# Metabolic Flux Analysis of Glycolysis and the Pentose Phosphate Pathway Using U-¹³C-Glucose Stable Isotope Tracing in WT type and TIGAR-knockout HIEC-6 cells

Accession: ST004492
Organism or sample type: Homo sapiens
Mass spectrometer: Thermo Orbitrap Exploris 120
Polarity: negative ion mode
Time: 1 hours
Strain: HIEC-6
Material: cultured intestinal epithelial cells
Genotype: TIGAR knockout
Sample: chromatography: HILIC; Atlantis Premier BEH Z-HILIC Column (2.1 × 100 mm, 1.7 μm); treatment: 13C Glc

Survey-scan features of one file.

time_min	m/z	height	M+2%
0.04	141.0170	1.4e6	-
0.04	135.8949	5.2e5	-
0.04	159.9392	5.1e5	-
0.04	92.9280	2.6e5	-
0.05	168.9894	9.4e5	-
0.08	118.9269	3.1e5	-
0.09	114.9341	4.9e5	-
0.10	117.9287	1.1e6	-
0.10	168.9894	9.1e5	-
0.10	92.9280	2.8e5	-
0.11	118.9269	3.0e5	-
0.12	159.9392	5.1e5	-
0.13	202.0788	2.3e5	-
0.15	114.9341	5.4e5	-
0.18	168.9894	9.3e5	-
0.18	118.9269	2.9e5	-
0.19	85.0043	2.1e5	-
0.20	146.9661	7.4e5	-
0.20	114.9343	4.3e5	-
0.20	165.8373	4.2e5	-
0.21	119.9470	5.4e5	-
0.23	159.9392	5.1e5	-
0.23	165.8373	4.4e5	-
0.23	92.9280	3.1e5	-
0.24	114.9493	2.6e5	-
0.26	194.9058	1.7e6	-
0.26	117.9287	1.1e6	-
0.26	119.9471	5.5e5	-
0.26	159.9392	5.2e5	-
0.26	161.9136	2.3e5	-
0.29	194.9058	1.6e6	-
0.31	92.9280	2.8e5	-
0.34	117.9287	1.4e6	-
0.34	141.0169	1.6e6	-
0.34	159.9392	7.7e5	-
0.34	433.1405	3.2e5	-
0.34	573.2078	1.8e5	-
0.35	165.0408	5.6e5	-
0.35	489.2775	5.2e5	-
0.35	118.9269	4.4e5	-
0.35	85.0043	2.8e5	-
0.35	149.0096	2.4e5	-
0.35	443.2475	2.4e5	-
0.35	555.2857	2.1e5	-
0.35	865.5024	1.2e6	30
0.35	135.8948	8.8e5	-
0.35	388.1554	7.6e5	-
0.35	860.5345	7.1e5	15
0.35	91.0220	6.0e5	-
0.35	114.9493	4.6e5	-
0.35	848.5346	3.9e5	-
0.35	343.1702	3.4e5	-
0.35	567.2855	3.3e5	-
0.35	137.8919	3.1e5	-
0.35	820.5214	2.4e5	-
0.35	120.0316	2.3e5	-
0.36	457.2263	1.3e6	14
0.36	434.2660	1.0e6	-
0.36	410.2215	9.8e5	33
0.36	455.1912	7.1e5	-
0.36	114.9341	7.0e5	-
0.36	301.1661	4.4e5	-
0.36	297.0471	3.8e5	-
0.36	483.2225	3.3e5	-
0.36	250.1449	3.2e5	-
0.36	841.5022	2.5e5	-
0.36	839.4866	2.2e5	-
0.36	375.2420	2.2e5	-
0.36	465.3043	2.0e5	-
0.36	277.1661	1.9e5	-
0.36	117.9287	1.6e6	-
0.36	194.9058	1.4e6	-
0.36	165.8373	1.1e6	-
0.36	132.9002	4.0e5	-
0.36	144.8664	3.7e5	-
0.36	167.8344	3.1e5	-
0.36	146.8634	3.0e5	-
0.36	447.2703	2.4e5	-
0.36	404.1501	2.3e5	-
0.36	449.1735	2.2e5	-
0.36	205.1598	2.2e5	-
0.37	819.5183	5.2e5	-
0.37	321.2106	4.4e5	-
0.37	297.2799	2.9e5	-
0.37	413.1970	2.8e5	-
0.37	333.2800	2.7e5	-
0.37	373.0451	2.4e5	-
0.37	381.2408	2.3e5	-
0.37	307.1950	2.2e5	-
0.37	383.1895	2.2e5	-
0.37	460.2238	1.8e5	-
0.37	239.0597	1.3e6	12
0.37	309.2800	1.1e6	-
0.37	224.0279	9.2e5	-
0.37	211.1339	6.1e5	-
0.37	656.5010	4.8e5	-
0.37	331.2642	4.0e5	-
0.37	613.5410	3.8e5	-
0.37	697.4686	3.2e5	-
0.37	381.2315	2.9e5	-
0.37	161.9136	2.8e5	-
0.38	630.4850	1.6e6	-
0.38	117.9287	1.4e6	-
0.38	363.2516	1.3e6	-
0.38	658.5167	1.0e6	-
0.38	561.4866	6.8e5	-
0.38	270.2520	6.5e5	-
0.38	289.0871	4.3e5	-
0.38	669.4373	4.0e5	-
0.38	585.5102	3.7e5	53
0.38	298.1296	3.4e5	-
0.38	431.1947	2.9e5	-
0.38	425.2577	2.3e5	-
0.38	589.5175	2.1e5	-
0.38	850.5967	2.0e5	-
0.38	355.2641	2.0e5	-
0.38	201.0710	7.2e5	-
0.38	341.2697	6.7e5	-
0.38	868.6074	5.5e5	-
0.38	203.0822	5.4e5	-
0.38	295.2643	4.5e5	-
0.38	890.5910	4.2e5	-
0.38	450.3587	3.7e5	-
0.38	892.6064	3.6e5	-
0.38	335.2207	2.7e5	-
0.38	355.1582	2.7e5	-
0.38	240.0592	2.6e5	-
0.38	852.6120	2.4e5	-
0.38	116.0254	2.3e5	-
0.38	313.1916	2.3e5	-
0.38	894.6194	2.2e5	-
0.38	299.3091	1.9e5	-
0.38	155.0269	1.4e6	-
0.38	353.2003	7.4e5	-
0.38	307.2643	6.3e5	-
0.38	157.0240	4.8e5	-
0.38	353.2098	3.9e5	-
0.38	395.2438	3.9e5	-
0.38	432.1925	3.7e5	-
0.38	559.4706	2.8e5	-
0.38	410.1619	2.3e5	-
0.38	187.0975	2.2e5	-
0.38	398.2301	2.0e5	-
0.38	407.1874	2.0e5	-
0.39	309.1744	1.4e6	-
0.39	866.5919	1.3e6	-
0.39	840.5761	8.5e5	-
0.39	533.4552	7.5e5	-
0.39	864.5761	6.8e5	-
0.39	277.2173	6.6e5	-
0.39	804.5759	5.5e5	-
0.39	166.0509	5.2e5	-
0.39	830.5916	4.7e5	-
0.39	200.0120	4.2e5	-
0.39	397.2264	3.8e5	-
0.39	796.5493	3.5e5	-
0.39	802.5600	2.9e5	-
0.39	461.2940	2.9e5	-
0.39	350.1254	2.7e5	-
0.39	393.1716	2.6e5	-
0.39	812.5442	2.3e5	-
0.39	774.5445	2.2e5	-
0.39	697.3917	2.2e5	-
0.39	409.2360	2.1e5	-
0.39	862.5606	2.1e5	-
0.39	749.5319	2.0e5	-
0.39	209.1182	1.8e5	-
0.39	844.6074	1.8e6	16
0.39	249.1496	1.3e6	-
0.39	303.2000	1.2e6	-
0.39	299.2017	1.2e6	-
0.39	91.0302	1.1e6	-
0.39	184.9843	1.1e6	-
0.39	770.5343	9.5e5	23
0.39	370.2785	8.2e5	23
0.39	842.5918	6.9e5	-
0.39	814.5606	6.7e5	-
0.39	356.2628	6.5e5	-
0.39	838.5603	5.9e5	-
0.39	90.0098	5.6e5	-
0.39	762.5291	5.1e5	-
0.39	171.1027	5.0e5	-
0.39	794.5339	4.0e5	-
0.39	776.5449	3.0e5	-
0.39	893.6106	2.6e5	-
0.39	824.5809	2.4e5	-
0.39	328.1834	2.4e5	-
0.39	441.2529	2.3e5	-
0.39	723.5167	2.2e5	-
0.39	748.5495	2.2e5	-
0.39	351.2516	2.1e5	-
0.39	396.1460	2.0e5	-
0.40	203.0866	1.7e6	-
0.40	768.5178	4.2e5	-
0.40	158.0611	4.2e5	-
0.40	193.0870	3.9e5	-
0.40	323.2205	3.3e5	-
0.40	786.5290	2.0e5	-
0.40	155.0714	1.9e5	-
0.40	191.0714	1.8e5	-
